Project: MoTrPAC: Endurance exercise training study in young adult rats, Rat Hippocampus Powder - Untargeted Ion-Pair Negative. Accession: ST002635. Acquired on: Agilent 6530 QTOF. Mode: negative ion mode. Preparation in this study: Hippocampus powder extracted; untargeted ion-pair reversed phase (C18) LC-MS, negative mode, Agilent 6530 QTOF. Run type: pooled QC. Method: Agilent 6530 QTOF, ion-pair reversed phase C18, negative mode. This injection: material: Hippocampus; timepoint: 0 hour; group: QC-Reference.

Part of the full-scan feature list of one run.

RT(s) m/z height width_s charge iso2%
867 954.008 2.1e3 16 - -
867 595.294 2.0e3 6 - -
867 1042.148 1.9e3 7 - -
867 1043.005 1.7e3 19 - -
867 490.350 1.6e3 15 - -
867 930.999 1.2e3 11 - -
867 638.963 1.0e3 11 - -
867 307.987 1.0e3 8 - -
868 544.261 3.7e3 25 1 -
868 494.312 3.3e3 21 - -
868 872.193 2.6e3 6 - -
868 1072.001 2.5e3 12 - -
868 1111.001 2.4e3 13 - -
868 1132.006 2.3e3 13 - -
868 1036.007 2.3e3 13 - -
868 1182.014 2.3e3 22 - -
868 1040.005 2.2e3 32 - -
868 1099.999 2.2e3 14 - -
868 1134.015 2.1e3 35 - -
868 1081.998 2.1e3 11 - -
868 1182.999 2.0e3 11 - -
868 1005.999 1.9e3 28 - -
868 995.986 1.9e3 9 1 -
868 989.996 1.8e3 13 - -
868 551.304 1.8e3 17 - -
868 556.268 1.7e3 7 - -
868 100.931 1.6e3 14 - -
868 943.991 1.6e3 17 1 -
868 472.247 1.3e3 5 - -
868 938.993 1.3e3 14 - -
868 1188.148 1.2e3 7 - -
868 280.149 1.2e3 19 - -
868 922.000 1.2e3 15 - -
868 1016.998 1.2e3 14 - -
869 871.994 3.8e3 6 1 36
869 143.987 2.5e3 38 - -
869 1102.001 2.4e3 19 - -
869 1066.003 2.4e3 14 - -
869 1050.011 2.3e3 20 - -
869 1004.001 2.1e3 32 - -
869 993.998 2.0e3 14 - -
869 1094.001 2.0e3 13 - -
869 1161.007 1.9e3 11 - -
869 988.002 1.9e3 12 - -
869 1086.015 1.9e3 9 - -
869 495.312 1.8e3 8 - -
869 377.177 1.6e3 31 - -
869 948.003 1.5e3 25 - -
869 444.292 1.3e3 6 - -
870 486.861 4.7e3 10 - -
870 571.836 4.5e3 12 - -
870 401.886 3.4e3 9 - -
870 471.987 3.1e3 32 3 -
870 469.011 2.8e3 24 - -
870 1167.000 2.1e3 22 - -
870 1152.010 2.0e3 18 - -
870 491.304 2.0e3 17 - -
870 1075.999 2.0e3 10 - -
870 1087.993 1.9e3 12 1 -
870 1096.006 1.8e3 15 - -
870 513.974 1.8e3 25 - -
870 1058.005 1.8e3 18 - -
870 1146.028 1.7e3 15 - -
870 932.000 1.7e3 26 - -
870 947.990 1.5e3 12 - -
870 990.979 1.5e3 8 - -
870 1147.009 1.5e3 8 - -
870 967.996 1.5e3 9 - -
870 1104.995 1.4e3 6 - -
870 556.961 1.4e3 21 - -
870 930.000 1.3e3 19 - -
870 924.994 1.2e3 12 - -
871 1164.008 2.3e3 22 - -
871 868.036 1.6e3 9 - -
871 392.963 1.5e3 10 - -
871 283.253 1.5e3 11 - -
871 1069.014 1.5e3 17 - -
871 1134.996 1.3e3 14 - -
871 399.311 1.3e3 10 - -
871 546.259 1.2e3 6 - -
871 909.990 1.2e3 18 - -
872 205.153 4.9e3 6 - -
872 388.233 4.1e3 5 - -
872 489.349 3.0e3 13 - -
872 1126.005 2.5e3 20 - -
872 389.989 2.4e3 12 - -
872 1142.015 2.3e3 32 - -
872 1154.010 2.2e3 25 - -
872 493.323 2.1e3 17 - -
872 474.961 1.9e3 28 - -
872 632.259 1.9e3 14 - -
872 1149.004 1.6e3 10 - -
872 1181.012 1.5e3 13 - -
872 974.005 1.5e3 5 - -
872 465.295 1.4e3 12 - -
872 528.456 1.4e3 7 - -
872 291.188 1.1e3 6 - -
872 321.232 1.1e3 6 - -
873 886.011 3.9e3 6 1 37
873 402.285 1.5e3 8 - -
873 593.003 1.4e3 7 - -
873 557.307 1.3e3 8 - -
873 917.987 1.3e3 8 - -
873 280.154 1.1e3 8 - -
874 572.294 4.7e3 10 - -
874 1061.994 3.7e3 21 - -
874 494.319 3.4e3 12 - -
874 494.280 3.0e3 15 - -
874 479.272 2.2e3 4 - -
874 611.360 1.9e3 5 - -
874 553.991 1.7e3 17 - -
874 551.015 1.5e3 12 - -
874 283.229 1.5e3 5 - -
874 574.294 1.4e3 17 - -
874 946.002 1.3e3 8 - -
874 1107.012 1.1e3 16 - -
875 390.302 2.4e3 12 - -
875 586.308 2.0e3 23 - -
875 1046.016 1.5e3 15 - -
876 1150.020 1.8e3 16 - -
876 573.354 1.5e3 9 - -
876 1071.188 1.5e3 5 - -
876 1164.032 1.4e3 21 - -
876 1010.016 1.4e3 10 - -
876 552.342 1.2e3 9 - -
876 1121.017 1.0e3 8 - -
877 990.965 4.6e3 6 - -
877 319.219 4.4e3 4 - -
877 482.113 3.6e3 5 - -
877 1160.915 3.0e3 7 - -
877 737.040 2.4e3 6 - -
877 1155.161 2.4e3 5 - -
877 560.137 2.1e3 5 - -
877 906.987 1.6e3 7 - -
877 565.316 1.6e3 7 - -
877 907.991 1.5e3 21 - -
877 667.602 1.5e3 14 - -
877 545.268 1.5e3 6 - -
877 1036.023 1.3e3 13 - -
877 633.262 1.2e3 8 - -
877 1195.026 1.1e3 9 - -
878 1075.968 4.2e3 12 1 -
878 505.342 3.7e3 8 - -
878 498.297 1.7e3 9 - -
878 1120.036 1.7e3 14 - -
878 1184.051 1.6e3 5 - -
878 1118.030 1.5e3 12 1 -
878 1106.028 1.4e3 11 - -
878 1029.026 1.4e3 9 - -
878 1078.022 1.2e3 19 - -
878 1183.036 1.1e3 7 - -
878 1083.004 1.1e3 9 - -
879 568.089 1.5e3 9 - -
879 1114.016 1.5e3 10 1 -
880 985.236 4.8e3 6 - -
880 809.600 4.8e3 23 - -
880 494.332 4.2e3 27 - -
880 478.150 3.8e3 6 - -
880 475.175 3.6e3 6 - -
880 470.264 3.6e3 9 - -
880 1070.214 3.1e3 6 - -
880 1155.191 2.6e3 6 - -
880 323.168 1.8e3 8 - -
880 1038.020 1.6e3 19 - -
880 563.127 1.6e3 5 - -
880 1158.034 1.6e3 9 1 -
880 558.299 1.5e3 6 - -
880 1060.027 1.4e3 9 - -
880 551.323 1.4e3 13 - -
880 1022.027 1.4e3 6 - -
880 1082.032 1.2e3 5 - -
880 1103.019 1.2e3 10 1 -
880 1117.241 1.1e3 6 - -
880 1189.030 1.0e3 15 - -
881 489.365 3.5e3 15 - -
881 907.017 2.1e3 8 - -
881 565.333 2.0e3 11 - -
881 1072.031 1.6e3 9 - -
881 823.613 1.5e3 20 - -
881 1012.021 1.5e3 9 - -
881 477.952 1.5e3 27 - -
881 1162.036 1.5e3 12 - -
881 1004.018 1.4e3 10 - -
881 1052.029 1.4e3 10 - -
881 1024.029 1.2e3 6 - -
881 1028.029 1.1e3 11 - -
882 397.227 3.6e3 6 - -
882 603.307 2.5e3 5 - -
882 63.992 1.8e3 25 - -
882 645.129 1.8e3 5 - -
882 1132.029 1.7e3 5 - -
882 1124.028 1.6e3 7 1 -
882 1198.037 1.5e3 10 - -
882 1095.034 1.4e3 9 - -
882 392.975 1.4e3 10 - -
882 1188.048 1.3e3 8 - -
882 1026.019 1.2e3 16 - -
882 283.263 1.1e3 8 - -
882 225.993 1.1e3 10 - -
883 1016.022 1.2e3 5 1 -
883 1002.013 1.1e3 14 - -
884 567.355 4.8e3 6 1 23
884 981.020 3.1e3 27 - -
884 789.244 3.0e3 6 1 -
884 731.623 2.7e3 27 - -
884 390.000 2.5e3 29 - -
884 701.291 2.5e3 6 - -
884 441.250 2.4e3 4 - -
884 667.624 2.3e3 27 - -
884 598.969 2.2e3 11 - -
884 316.921 1.9e3 17 - -
884 472.339 1.8e3 17 - -
884 632.282 1.8e3 16 - -
884 528.474 1.7e3 11 - -
884 231.943 1.7e3 24 - -
884 1173.027 1.2e3 13 - -
884 953.038 1.2e3 12 - -
884 481.301 1.1e3 6 - -
885 570.332 2.6e3 18 - -
885 822.611 1.8e3 24 - -
885 115.920 1.2e3 16 - -
885 584.340 1.2e3 5 - -
886 826.787 4.3e3 20 - -
886 1081.719 3.8e3 10 - -
886 996.743 3.7e3 21 - -
886 571.854 3.5e3 17 - -
886 1166.695 3.0e3 10 - -
886 486.877 2.8e3 9 - -
886 810.600 2.8e3 18 - -
886 485.281 2.4e3 6 - -
886 401.899 2.3e3 13 - -
886 595.995 1.7e3 14 - -
886 498.312 1.4e3 23 - -
886 516.966 1.1e3 27 - -
886 1142.030 1.1e3 17 - -
886 956.001 1.0e3 7 - -
887 730.621 3.9e3 27 - -
887 829.293 2.0e3 10 - -
887 1170.041 1.6e3 5 - -
887 668.628 1.5e3 17 - -
887 568.314 1.4e3 16 - -
887 542.302 1.3e3 20 - -
887 1122.031 1.2e3 5 - -
887 936.000 1.2e3 8 - -
887 882.619 1.2e3 27 - -
887 732.622 1.1e3 23 - -
887 352.246 1.1e3 17 - -
887 1146.030 1.1e3 10 - -
888 595.289 4.0e3 6 - -
888 558.429 2.3e3 7 - -
888 495.300 1.9e3 44 - -
888 629.245 1.8e3 4 - -
888 727.643 1.8e3 27 1 -
888 571.335 1.7e3 16 - -
888 1106.014 1.1e3 11 - -
888 497.138 1.1e3 9 - -
889 651.375 4.6e3 10 1 -
889 1005.005 3.9e3 13 1 -
889 1089.987 3.4e3 13 1 -
889 573.318 2.6e3 8 - -
889 531.274 2.3e3 7 1 -
889 491.324 1.9e3 21 - -
889 1098.243 1.6e3 10 1 -
889 621.394 1.6e3 9 - -
889 377.190 1.4e3 23 - -
889 1183.224 1.3e3 8 - -
889 1176.023 1.3e3 7 - -
889 670.296 1.2e3 7 - -
889 522.302 1.1e3 6 - -
889 744.319 1.1e3 13 - -
889 659.146 1.1e3 10 - -
889 914.274 1.1e3 14 - -
890 673.358 4.1e3 10 1 21
890 489.190 3.7e3 13 1 -
890 470.262 3.6e3 17 1 -
890 843.313 2.8e3 10 1 -
890 1013.268 2.4e3 10 1 -
890 571.192 2.0e3 10 - -
890 495.330 1.7e3 23 - -
890 659.344 1.3e3 16 - -
890 587.373 1.2e3 7 - -
890 1092.002 1.2e3 13 - -
890 1086.021 1.1e3 5 - -
890 388.181 1.1e3 9 - -
890 337.185 1.1e3 7 - -
891 507.273 3.9e3 7 - -
891 928.087 3.5e3 5 - -
891 928.289 2.9e3 11 1 -
891 818.501 2.2e3 8 1 -
891 378.157 2.2e3 5 - -
891 751.073 1.9e3 9 1 -
891 810.239 1.7e3 9 - -
891 826.470 1.6e3 9 - -
891 787.613 1.5e3 24 - -
891 852.585 1.4e3 8 1 -
892 1174.962 3.4e3 13 - -
892 492.165 3.3e3 9 - -
892 469.028 3.1e3 29 - -
892 640.286 2.0e3 7 - -
892 577.142 1.6e3 13 - -
892 465.309 1.0e3 4 - -
893 494.297 4.4e3 29 - -
893 476.278 4.0e3 5 - -
893 660.348 3.3e3 5 - -
893 716.329 1.2e3 5 - -
893 680.972 1.1e3 17 - -
893 480.925 1.0e3 12 - -
894 929.497 3.8e3 4 1 -
894 758.335 3.0e3 9 1 -
894 435.211 2.5e3 5 - -
894 497.316 2.4e3 17 - -
894 921.234 2.3e3 5 - -
894 1014.472 1.9e3 5 1 -
894 415.353 1.7e3 12 - -
894 402.298 1.7e3 27 - -
894 1099.450 1.5e3 4 - -
894 551.032 1.4e3 27 - -
894 1007.006 1.2e3 14 - -
895 572.318 2.8e3 4 - -
895 467.311 2.4e3 6 - -
895 574.168 1.9e3 11 - -
895 297.243 1.8e3 6 - -
895 984.998 1.5e3 19 - -
895 305.023 1.3e3 13 - -
895 593.021 1.3e3 24 - -
895 584.347 1.0e3 10 - -
896 714.298 3.4e3 4 - -
896 892.517 2.6e3 7 - -
896 303.232 1.5e3 4 - -
896 799.275 1.5e3 7 - -
896 694.235 1.3e3 4 - -
896 382.221 1.1e3 4 - -
897 953.495 2.8e3 5 1 -
897 609.256 2.2e3 5 - -
897 884.253 1.8e3 5 - -
897 711.322 1.3e3 5 - -
897 708.350 1.2e3 4 - -
897 969.229 1.2e3 4 - -
897 621.306 1.2e3 5 - -
897 636.009 1.1e3 21 - -
898 279.233 3.3e3 7 - -
898 670.234 2.9e3 5 - -
898 755.210 2.2e3 5 - -
898 1038.471 2.1e3 5 - -
898 631.337 2.0e3 11 1 -
898 475.330 1.9e3 27 - -
898 564.350 1.7e3 4 - -
898 1123.447 1.6e3 10 - -
898 482.350 1.5e3 5 - -
898 567.328 1.3e3 5 - -
898 491.357 1.1e3 7 - -
898 1010.143 1.1e3 8 - -
899 1030.209 4.9e3 6 1 -
899 1115.187 4.6e3 5 1 -
899 942.105 3.6e3 5 - -
899 1043.610 3.2e3 5 1 -
899 772.302 2.9e3 5 1 -
899 766.353 2.6e3 5 - -
899 1146.684 1.8e3 4 - -
899 854.501 1.7e3 5 1 -
899 656.268 1.7e3 6 - -
899 857.281 1.5e3 6 - -
899 840.191 1.4e3 5 - -
899 357.206 1.4e3 7 - -
899 939.280 1.3e3 4 - -
900 769.328 2.9e3 7 1 -
900 520.232 1.8e3 7 - -
900 399.322 1.7e3 13 - -
900 513.992 1.7e3 27 - -
900 588.335 1.4e3 6 - -
900 225.994 1.2e3 7 - -
900 585.349 1.2e3 25 - -
900 275.203 1.2e3 5 - -
901 1121.679 3.8e3 5 1 -
901 1019.610 3.1e3 6 1 -
901 845.520 2.5e3 6 - -
901 457.236 2.4e3 7 1 -
901 522.286 2.2e3 5 - -
901 882.534 2.0e3 7 1 -
901 646.234 2.0e3 6 - -
901 1104.588 1.7e3 4 1 -
901 677.402 1.3e3 5 - -
901 915.282 1.2e3 5 - -
902 143.991 3.9e3 12 - -
902 995.611 3.7e3 5 1 -
902 561.257 3.4e3 6 1 -
902 558.292 3.3e3 6 - -
902 493.339 2.7e3 27 - -
902 349.205 1.7e3 5 - -
902 1179.681 1.3e3 4 - -
902 918.256 1.3e3 5 - -
902 849.066 1.2e3 7 - -
902 1080.588 1.2e3 4 - -
902 646.342 1.1e3 7 - -
903 742.352 4.3e3 5 1 -
903 1176.164 4.1e3 5 1 -
903 504.310 3.8e3 5 1 -
903 387.026 3.2e3 27 - -
903 830.304 3.0e3 5 - -
903 943.510 3.0e3 5 1 -
